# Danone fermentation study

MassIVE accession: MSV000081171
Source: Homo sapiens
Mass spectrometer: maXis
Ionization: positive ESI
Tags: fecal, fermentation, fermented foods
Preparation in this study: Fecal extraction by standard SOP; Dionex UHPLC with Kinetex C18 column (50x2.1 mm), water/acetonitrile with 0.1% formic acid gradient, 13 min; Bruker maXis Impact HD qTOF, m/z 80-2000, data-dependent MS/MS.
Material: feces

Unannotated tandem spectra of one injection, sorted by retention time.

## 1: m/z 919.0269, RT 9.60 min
117.1353 862
175.2005 570
244.2586 483
273.2927 575
302.3244 538
447.4634 595
505.5275 515
563.5912 500
621.6562 507
679.7171 550
737.7827 613
795.8457 445
916.9694 986
917.4741 999

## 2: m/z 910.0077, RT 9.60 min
87.0770 316
99.1172 269
101.1340 416
108.1260 340
115.1181 503
117.1363 912
157.1832 320
159.1985 288
175.2002 999
204.2333 378
233.2657 993
262.2958 519
291.3264 473
320.3604 255

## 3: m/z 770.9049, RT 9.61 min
99.1162 69
115.1170 62
117.1347 178
561.7622 58
572.7565 176
573.7531 89
574.7713 104
590.7768 680
591.7806 263
608.7894 92
752.8887 999
753.8906 466
754.9007 122
768.9051 56

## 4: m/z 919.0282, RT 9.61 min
99.1178 388
117.1358 768
175.2006 776
244.2610 490
273.2916 513
302.3239 417
447.4663 471
505.5296 434
563.5949 445
621.6552 566
679.7178 619
737.7803 558
916.9730 999
917.4741 836

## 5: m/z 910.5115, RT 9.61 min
99.1169 344
101.1360 295
108.1276 292
115.1195 357
117.1352 936
157.1827 272
159.1991 203
166.1935 185
175.1990 999
204.2345 226
233.2632 727
262.2937 512
291.3284 426
349.3916 189

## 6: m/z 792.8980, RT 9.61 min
117.1355 36
137.1583 30
166.1609 29
190.9698 28
482.4922 21
636.5588 23
689.7043 43
747.7623 27
748.7937 24
788.8740 23
789.8353 51
789.8926 23
790.8972 22
792.8976 999

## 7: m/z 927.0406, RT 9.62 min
117.1355 719
175.1999 498
389.4021 510
447.4628 723
505.5279 716
563.5905 965
621.6562 999
679.7183 949
680.7203 529
737.7830 987
795.8450 930
796.8527 498
853.9104 690
911.9720 550

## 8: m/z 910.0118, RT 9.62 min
87.0766 336
99.1183 375
101.1338 381
108.1279 264
115.1189 544
117.1361 769
157.1813 398
159.1982 212
175.1987 734
204.2329 360
215.2453 205
233.2638 999
262.2944 550
291.3272 432

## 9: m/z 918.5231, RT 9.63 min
101.1348 516
117.1354 999
175.1999 830
244.2605 671
273.2916 829
302.3242 573
447.4637 616
505.5276 553
563.5897 707
621.6547 870
679.7177 698
737.7813 748
795.8479 639
916.9673 912

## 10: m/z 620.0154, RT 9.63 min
81.0614 642
117.1359 790
186.1976 581
215.2270 533
233.2616 480
247.9225 999
273.2924 460
380.3947 505
389.4019 597
409.4214 679
447.4663 754
467.4828 600
505.5290 607
563.5887 467

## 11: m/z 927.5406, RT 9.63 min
117.1360 495
175.1997 500
389.3999 506
447.4640 797
505.5274 870
563.5908 975
621.6529 922
679.7188 999
680.7227 493
737.7831 919
795.8463 962
853.9072 680
911.9713 607
927.5458 478

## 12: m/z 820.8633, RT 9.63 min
157.1819 110
175.2039 89
235.2488 62
371.3778 60
764.5070 132
764.8130 102
765.1681 60
797.8536 77
816.8793 127
817.9393 68
818.3896 345
818.8993 265
818.9525 86
820.8661 999
